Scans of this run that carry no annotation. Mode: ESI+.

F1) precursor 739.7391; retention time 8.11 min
(75.042 5)
(309.189 5)
(309.984 8)
(323.185 9)
(362.928 6)
(377.185 5)
(379.170 4)
(381.298 100)
(382.301 39)
(383.202 5)
(383.308 7)
(384.239 6)
(392.162 6)
(401.851 7)
(469.916 7)
(471.345 6)
(479.279 7)
(489.834 6)
(567.300 6)
(653.493 4)
(670.746 11)
(671.918 6)
(683.774 8)
(698.772 11)
(705.462 8)
(714.767 8)
(718.352 9)
(724.444 5)
(725.569 5)
(727.553 8)
(736.457 7)
(736.511 5)
(737.370 7)
(737.464 12)
(737.624 5)
(737.971 11)

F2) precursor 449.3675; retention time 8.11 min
(145.100 22)
(171.060 21)
(225.044 20)
(226.949 16)
(227.954 21)
(228.950 14)
(243.947 21)
(259.078 8)
(265.250 8)
(294.946 15)
(301.160 20)
(314.989 5)
(345.210 22)
(379.209 10)
(381.295 100)
(381.856 6)
(382.302 16)
(384.719 5)
(387.229 12)
(390.300 7)
(403.028 13)
(403.272 10)
(429.344 15)
(446.367 16)
(447.238 14)
(447.286 15)
(447.307 18)
(447.334 13)
(449.366 21)

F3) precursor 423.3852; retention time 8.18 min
(238.058 100)
(309.984 74)
(333.826 50)
(381.307 88)
(383.186 34)
(385.226 40)
(421.162 62)
(421.219 48)
(421.252 22)
(421.370 36)

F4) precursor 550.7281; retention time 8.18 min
(117.963 43)
(133.083 35)
(220.181 39)
(222.140 30)
(226.949 100)
(298.342 50)
(299.353 55)
(311.286 35)
(312.296 41)
(347.939 34)
(429.277 44)
(436.900 31)
(481.258 35)
(503.678 30)
(516.277 36)
(518.341 44)
(520.322 38)
(531.294 39)
(531.414 33)
(533.029 54)
(546.597 30)
(547.384 40)
(548.324 37)
(548.371 60)
(548.612 75)
(549.093 50)

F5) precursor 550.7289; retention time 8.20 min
(111.114 32)
(133.089 44)
(155.180 25)
(177.104 29)
(221.142 37)
(265.172 35)
(269.293 45)
(270.290 29)
(271.312 36)
(284.200 33)
(296.330 35)
(298.345 77)
(299.351 27)
(311.287 29)
(313.311 55)
(314.315 45)
(327.198 88)
(327.247 24)
(362.167 26)
(415.028 29)
(481.228 24)
(507.432 25)
(517.334 100)
(517.829 37)
(518.336 28)
(518.849 35)
(519.338 35)
(528.501 25)
(528.625 32)
(547.355 24)
(547.710 38)
(548.328 33)
(548.828 26)
(549.127 26)

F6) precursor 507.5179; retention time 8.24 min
(103.074 36)
(133.084 43)
(134.086 33)
(155.175 37)
(177.107 38)
(178.116 26)
(195.116 31)
(225.253 42)
(226.949 24)
(229.143 28)
(239.142 45)
(283.174 100)
(285.181 30)
(306.898 38)
(311.292 34)
(313.319 41)
(314.322 30)
(341.280 22)
(345.250 27)
(357.333 28)
(358.330 24)
(369.198 30)
(378.222 29)
(383.841 28)
(392.867 26)
(419.380 24)
(420.391 32)
(437.230 22)
(439.233 31)
(453.326 36)
(463.395 38)
(464.403 31)
(468.348 34)
(504.823 26)
(505.118 40)
(505.268 37)

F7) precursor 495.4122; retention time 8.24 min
(139.041 29)
(193.123 48)
(199.173 47)
(215.051 37)
(226.951 35)
(244.842 34)
(293.220 46)
(294.934 53)
(311.289 42)
(313.279 30)
(315.088 29)
(357.005 36)
(362.928 45)
(425.293 37)
(428.986 31)
(430.912 27)
(453.335 40)
(454.342 33)
(460.326 28)
(492.780 33)
(493.143 32)
(493.304 100)
(493.333 89)
(493.812 33)

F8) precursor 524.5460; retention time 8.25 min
(175.152 39)
(195.122 28)
(269.274 19)
(270.300 35)
(283.167 28)
(287.180 26)
(298.367 41)
(313.314 25)
(314.333 26)
(320.860 25)
(322.874 23)
(357.344 15)
(358.356 27)
(387.264 27)
(458.953 25)
(483.225 21)
(485.221 19)
(490.270 23)
(507.060 12)
(507.423 92)
(507.899 7)
(508.426 17)
(509.433 19)
(521.376 32)
(522.267 27)
(522.342 23)
(522.594 100)
(522.740 8)

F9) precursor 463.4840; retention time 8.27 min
(107.960 32)
(125.131 25)
(133.082 40)
(151.144 34)
(167.179 26)
(177.111 61)
(178.113 44)
(195.125 29)
(221.162 37)
(225.274 35)
(239.150 100)
(313.310 23)
(314.311 25)
(329.243 34)
(330.266 33)
(351.146 35)
(357.351 17)
(395.217 18)
(397.341 37)
(417.292 37)
(417.813 26)
(419.372 34)
(420.403 37)
(425.297 29)
(453.169 29)
(458.697 11)
(461.142 21)
(461.243 30)

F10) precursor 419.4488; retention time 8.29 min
(133.087 47)
(142.944 29)
(151.097 38)
(158.968 26)
(177.111 38)
(195.120 100)
(196.128 64)
(197.125 36)
(226.949 31)
(286.994 56)
(313.321 30)
(314.316 39)
(375.353 36)
(378.326 25)
(417.125 34)
(417.233 47)

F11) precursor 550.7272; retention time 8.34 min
(141.165 25)
(251.925 20)
(269.888 14)
(272.030 21)
(281.236 13)
(296.335 44)
(297.328 16)
(297.352 18)
(298.346 100)
(299.348 59)
(362.936 22)
(422.899 15)
(429.311 23)
(430.908 21)
(485.120 15)
(485.217 19)
(494.654 21)
(509.331 24)
(509.660 16)
(518.336 16)
(519.007 19)
(524.342 22)
(524.657 20)
(525.008 30)
(525.464 28)
(529.302 22)
(544.460 13)
(547.333 13)
(547.845 19)
(548.669 19)
(550.719 14)

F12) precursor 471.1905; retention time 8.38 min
(116.052 100)
(117.055 23)
(172.112 52)
(184.896 65)
(194.184 20)
(199.120 39)
(215.130 38)
(226.973 36)
(230.053 46)
(236.022 39)
(264.936 39)
(268.019 49)
(270.192 55)
(270.988 39)
(286.040 72)
(288.030 53)
(296.041 44)
(307.146 49)
(313.275 54)
(336.928 30)
(353.309 30)
(361.100 37)
(396.271 38)
(401.253 36)
(408.395 53)
(438.758 56)
(442.333 35)
(451.406 28)
(469.303 36)
(469.389 63)
(469.667 33)

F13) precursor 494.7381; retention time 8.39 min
(137.005 35)
(158.964 32)
(177.117 37)
(226.951 100)
(243.105 26)
(309.200 53)
(352.102 28)
(362.807 34)
(362.923 26)
(379.163 31)
(381.328 35)
(423.944 28)
(428.232 29)
(430.933 31)
(457.156 37)
(466.778 33)
(486.972 28)
(491.313 40)
(492.145 26)
(492.335 35)
(493.233 35)

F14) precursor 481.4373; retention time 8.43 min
(123.078 77)
(219.093 83)
(219.176 69)
(317.005 50)
(349.281 73)
(353.297 38)
(359.774 50)
(371.791 63)
(433.158 75)
(439.146 100)
(467.384 79)
(475.567 44)
(479.354 69)
(481.433 87)

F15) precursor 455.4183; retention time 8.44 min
(133.100 45)
(170.086 49)
(187.102 39)
(313.307 44)
(317.899 22)
(320.918 11)
(321.317 41)
(391.209 20)
(397.257 23)
(435.941 100)
(452.184 19)
(453.276 39)
(453.327 42)
(453.360 30)
(455.413 19)

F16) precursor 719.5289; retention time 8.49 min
(133.081 36)
(203.067 41)
(226.952 42)
(239.085 39)
(243.117 42)
(265.091 42)
(287.146 56)
(309.130 42)
(331.173 47)
(373.212 56)
(394.221 46)
(438.312 53)
(445.993 39)
(447.112 40)
(493.244 47)
(514.963 40)
(582.797 44)
(596.178 42)
(599.453 100)
(603.370 39)
(620.406 38)
(620.845 63)
(620.984 43)
(642.421 49)
(642.919 47)
(647.549 49)
(649.937 52)
(684.435 48)
(686.453 95)
(686.928 97)
(686.988 47)
(687.942 53)
(716.444 39)
(717.424 39)
(717.468 91)
(717.531 45)

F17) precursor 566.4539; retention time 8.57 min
(99.037 3)
(158.965 3)
(184.884 4)
(216.916 3)
(226.952 11)
(294.933 4)
(362.926 5)
(413.824 3)
(417.260 3)
(430.912 10)
(431.912 4)
(439.270 4)
(485.375 4)
(498.909 3)
(527.280 3)
(529.315 3)
(532.358 100)
(532.442 3)
(532.858 87)
(533.166 3)
(533.362 20)
(533.855 7)
(534.823 4)
(534.970 3)
(542.641 3)
(543.346 6)
(544.841 4)
(562.868 5)
(563.360 5)
(564.372 4)

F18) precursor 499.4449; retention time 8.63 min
(197.226 26)
(226.951 60)
(265.163 43)
(329.197 25)
(333.111 33)
(341.343 43)
(362.732 35)
(362.929 71)
(368.136 27)
(370.733 33)
(373.166 48)
(373.206 73)
(373.704 28)
(430.917 28)
(432.972 26)
(437.239 28)
(463.778 37)
(466.324 87)
(466.828 51)
(467.320 33)
(469.361 23)
(484.394 23)
(488.343 36)
(496.314 100)
(496.821 53)
(497.306 30)
(497.381 26)
(497.825 40)

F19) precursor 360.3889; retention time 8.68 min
(123.114 52)
(158.964 66)
(197.064 5)
(226.951 100)
(249.258 46)
(267.270 82)
(285.813 21)
(286.338 21)
(341.306 40)
(357.811 11)

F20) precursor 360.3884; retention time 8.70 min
(95.078 68)
(156.923 58)
(156.987 40)
(158.961 68)
(226.950 100)
(227.952 44)
(277.035 49)
(331.095 51)
(341.299 43)
(358.293 47)
(358.443 10)

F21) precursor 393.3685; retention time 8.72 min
(105.079 17)
(109.100 30)
(118.071 35)
(146.104 33)
(149.020 100)
(150.023 31)
(158.106 27)
(159.108 20)
(167.030 69)
(168.040 22)
(168.192 10)
(187.142 34)
(213.167 31)
(226.952 29)
(227.183 10)
(256.956 29)
(279.158 21)
(289.278 26)
(290.284 23)
(306.892 19)
(308.885 21)
(316.141 12)
(328.320 29)
(384.259 31)
(391.359 13)

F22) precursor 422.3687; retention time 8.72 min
(187.028 63)
(195.979 59)
(216.916 56)
(227.177 46)
(240.959 46)
(241.194 56)
(255.265 71)
(284.909 100)
(303.846 39)
(337.117 61)
(352.893 66)
(362.921 41)
(378.407 61)
(399.167 73)
(405.360 86)
(407.141 80)
(419.270 41)
(419.356 75)
(420.154 61)
(420.249 75)
(420.281 49)
(420.334 44)

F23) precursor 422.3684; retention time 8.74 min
(128.954 87)
(158.958 49)
(173.075 100)
(191.170 58)
(216.919 100)
(241.206 51)
(267.263 71)
(277.097 76)
(284.948 85)
(286.913 65)
(327.268 78)
(353.263 60)
(403.256 78)
(415.246 45)
(417.134 64)
(418.923 36)
(419.168 24)
(419.335 69)
(419.677 11)
(420.171 49)

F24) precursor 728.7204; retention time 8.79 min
(110.046 44)
(120.992 52)
(158.958 65)
(175.956 53)
(183.098 56)
(184.882 56)
(199.100 60)
(200.957 56)
(223.170 59)
(226.950 100)
(265.205 55)
(270.974 73)
(331.174 49)
(362.925 41)
(371.891 53)
(411.331 55)
(430.309 59)
(474.933 64)
(476.921 47)
(482.259 51)
(498.903 49)
(524.824 43)
(531.401 43)
(542.901 44)
(587.273 48)
(602.320 49)
(628.329 55)
(632.901 43)
(659.427 76)
(660.766 45)
(680.511 75)
(685.441 48)
(711.484 52)
(712.585 47)
(716.348 71)
(719.542 59)

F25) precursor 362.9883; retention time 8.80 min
(90.971 16)
(157.993 15)
(158.964 34)
(162.124 17)
(177.125 6)
(177.143 5)
(226.950 100)
(227.021 4)
(227.948 9)
(228.054 15)
(228.847 6)
(228.953 20)
(292.961 9)
(294.929 12)
(321.131 15)
(339.108 18)
(360.363 11)
(361.111 12)
(361.140 13)
(361.198 2)
(361.319 8)

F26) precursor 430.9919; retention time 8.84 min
(158.958 10)
(179.002 4)
(185.887 7)
(225.919 9)
(226.951 100)
(227.099 2)
(227.273 7)
(227.966 12)
(294.934 8)
(294.977 8)
(295.018 9)
(311.287 10)
(320.864 6)
(360.911 7)
(362.936 6)
(410.452 12)
(411.364 9)
(429.167 7)
(429.237 9)
(429.316 10)
(429.357 12)

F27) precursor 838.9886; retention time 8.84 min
(133.978 25)
(173.076 18)
(226.953 100)
(294.948 40)
(354.888 27)
(362.929 78)
(427.754 25)
(430.913 59)
(436.968 21)
(455.978 18)
(498.885 22)
(498.935 25)
(499.905 24)
(571.474 22)
(701.521 28)
(703.853 25)
(739.041 26)
(752.838 26)
(768.969 23)
(769.554 22)
(770.848 67)
(771.785 33)
(771.874 26)
(773.489 21)
(774.989 19)
(802.430 31)
(824.110 23)
(825.070 26)
(829.311 29)
(835.604 25)
(837.298 30)

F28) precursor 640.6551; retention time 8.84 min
(107.970 52)
(112.051 29)
(133.084 37)
(134.999 48)
(156.069 34)
(158.963 31)
(171.063 39)
(189.047 41)
(215.094 43)
(226.956 32)
(268.974 43)
(294.984 30)
(310.205 43)
(342.270 28)
(385.363 44)
(429.382 38)
(453.365 36)
(488.317 36)
(493.108 32)
(502.956 31)
(507.137 33)
(551.839 30)
(567.291 36)
(569.307 40)
(570.316 31)
(571.345 40)
(573.840 31)
(605.396 38)
(606.900 32)
(621.470 37)
(623.507 100)
(624.510 32)
(637.393 36)
(638.490 41)
(638.590 33)

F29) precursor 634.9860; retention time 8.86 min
(158.957 23)
(226.951 69)
(251.123 21)
(259.206 16)
(291.882 16)
(306.167 24)
(339.338 28)
(362.918 24)
(363.937 22)
(366.199 31)
(404.195 16)
(430.912 45)
(447.368 21)
(451.214 22)
(476.334 24)
(484.849 16)
(498.899 100)
(500.907 23)
(566.888 37)
(569.309 18)
(570.365 21)
(591.281 16)
(599.427 17)
(599.875 23)
(602.349 23)
(609.357 38)
(621.802 19)
(630.824 15)
(631.438 20)
(632.114 19)
(632.340 17)
(632.452 39)
(632.929 28)
(633.139 15)
(633.423 18)
(633.448 28)

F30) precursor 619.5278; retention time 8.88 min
(107.081 17)
(158.959 13)
(226.947 34)
(274.150 12)
(289.169 15)
(355.045 18)
(381.315 17)
(393.198 9)
(418.927 19)
(431.920 11)
(437.375 13)
(439.141 9)
(442.269 11)
(451.379 12)
(468.894 12)
(469.387 12)
(472.927 15)
(478.247 9)
(482.813 11)
(485.164 14)
(486.844 15)
(491.360 26)
(492.373 13)
(531.863 11)
(553.087 13)
(566.877 9)
(573.329 12)
(617.328 14)
(617.433 100)
(617.479 8)
(617.552 10)
(619.521 12)

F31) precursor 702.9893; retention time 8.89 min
(83.032 19)
(184.892 19)
(226.948 71)
(270.980 27)
(271.157 21)
(294.938 17)
(337.204 25)
(362.918 57)
(362.949 34)
(364.928 13)
(374.330 15)
(430.914 100)
(431.921 51)
(432.913 16)
(498.897 39)
(500.913 14)
(501.359 15)
(505.323 14)
(535.034 17)
(539.212 17)
(545.398 14)
(563.845 21)
(564.388 15)
(566.148 14)
(566.894 36)
(584.902 17)
(634.412 17)
(634.878 14)
(639.439 24)
(661.451 14)
(664.484 14)
(664.879 22)
(669.509 15)
(699.436 26)
(700.381 14)
(701.387 32)

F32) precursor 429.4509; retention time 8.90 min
(133.100 9)
(141.061 12)
(145.100 13)
(149.196 6)
(158.964 22)
(159.116 11)
(173.128 10)
(175.110 15)
(175.149 12)
(210.133 10)
(211.141 11)
(226.951 100)
(227.174 7)
(227.959 11)
(229.157 12)
(263.196 5)
(288.277 11)
(294.929 10)
(294.953 12)
(309.280 13)
(312.297 10)
(362.019 10)
(362.916 6)
(375.205 16)
(394.347 9)
(411.363 12)
(412.364 11)
(427.248 9)
(427.309 16)
(427.368 11)

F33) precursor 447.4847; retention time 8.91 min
(111.113 22)
(117.089 46)
(127.146 63)
(128.954 37)
(141.170 45)
(142.165 31)
(175.097 34)
(193.137 36)
(193.156 47)
(195.130 49)
(197.226 97)
(226.950 22)
(237.261 29)
(239.146 29)
(242.928 29)
(243.943 61)
(255.267 25)
(256.263 24)
(313.310 100)
(313.920 8)
(314.310 26)
(315.310 25)
(371.345 29)
(380.197 24)
(381.291 46)
(385.375 18)
(394.091 11)
(431.098 27)
(445.241 17)
(445.307 31)
(445.340 37)

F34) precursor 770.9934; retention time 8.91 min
(106.943 28)
(158.968 29)
(218.922 19)
(226.951 100)
(227.027 19)
(294.932 18)
(299.860 21)
(362.927 37)
(363.941 16)
(364.936 23)
(408.137 19)
(430.912 33)
(434.894 16)
(498.892 36)
(541.261 22)
(566.887 36)
(571.387 15)
(597.432 17)
(605.899 20)
(634.876 82)
(666.409 17)
(688.887 15)
(701.404 16)
(702.860 43)
(711.807 15)
(724.160 16)
(746.360 25)
(749.756 17)
(750.481 17)
(752.832 24)
(754.716 24)
(766.553 17)
(768.035 17)
(768.410 16)
(768.499 15)
(769.150 15)

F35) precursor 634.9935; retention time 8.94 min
(111.113 26)
(158.960 42)
(226.951 100)
(226.985 24)
(320.850 25)
(362.927 67)
(376.212 22)
(377.232 26)
(429.076 22)
(430.914 43)
(430.978 28)
(432.926 29)
(498.907 85)
(502.751 21)
(529.815 39)
(565.364 25)
(566.889 42)
(567.371 31)
(567.878 27)
(569.316 22)
(570.323 22)
(586.386 28)
(590.561 37)
(596.397 22)
(597.904 27)
(631.435 30)
(631.454 29)
(632.360 23)
(632.473 25)
(632.776 26)
(633.100 24)
(633.327 27)
(633.417 99)
(633.471 39)

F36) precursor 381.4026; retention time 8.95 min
(226.940 62)
(243.943 100)
(279.880 71)
(339.225 56)
(355.200 71)
(367.152 88)
(377.673 29)
(378.981 35)
(379.147 77)
(379.263 31)
(379.822 23)

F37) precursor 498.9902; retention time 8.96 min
(90.977 12)
(158.964 20)
(226.951 100)
(227.237 4)
(227.825 3)
(227.960 13)
(252.877 11)
(294.940 17)
(362.922 19)
(365.990 13)
(430.927 13)
(458.932 7)
(463.277 19)
(464.279 23)
(474.366 8)
(476.049 6)
(495.585 19)
(496.336 19)
(496.564 11)
(496.820 13)
(497.228 16)
(497.271 15)
(497.332 17)
(497.389 14)

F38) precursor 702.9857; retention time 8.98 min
(158.965 16)
(225.077 11)
(226.951 100)
(227.953 13)
(228.956 15)
(315.883 12)
(359.921 12)
(362.927 11)
(367.175 11)
(381.304 11)
(383.296 12)
(392.091 12)
(430.917 36)
(431.913 10)
(432.926 17)
(445.259 10)
(447.272 10)
(460.882 11)
(496.924 11)
(498.909 11)
(500.950 11)
(566.887 47)
(567.892 14)
(568.956 11)
(569.297 11)
(634.883 16)
(635.873 14)
(636.395 12)
(639.430 10)
(655.749 12)
(699.356 10)
(699.465 22)
(699.483 14)
(700.446 11)
(700.528 16)
(701.473 13)

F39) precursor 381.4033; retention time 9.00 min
(133.877 11)
(242.924 32)
(243.939 100)
(315.102 30)
(333.990 21)
(339.151 30)
(343.146 28)
(352.669 33)
(379.184 27)

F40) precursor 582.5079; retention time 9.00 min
(128.948 25)
(226.953 100)
(269.953 28)
(306.129 37)
(327.182 33)
(328.179 32)
(341.218 26)
(362.921 31)
(381.098 37)
(402.186 33)
(406.959 37)
(443.954 39)
(446.889 40)
(447.900 53)
(448.923 37)
(468.886 41)
(498.912 28)
(513.001 25)
(532.617 25)
(535.233 28)
(536.924 26)
(541.340 35)
(548.866 37)
(562.736 38)
(567.333 30)
(579.353 48)
(579.406 25)
(579.449 25)
(579.501 41)
(580.220 29)
(580.370 44)
(580.460 36)
(580.867 43)

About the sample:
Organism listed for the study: Homo sapiens
Acquired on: maXis
Preparation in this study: Moist swabs (50% ethanol), extracted in ethanol-water (1:1); reverse-phase C18 LC, ESI positive, Bruker maXis Impact MS/MS.
Title: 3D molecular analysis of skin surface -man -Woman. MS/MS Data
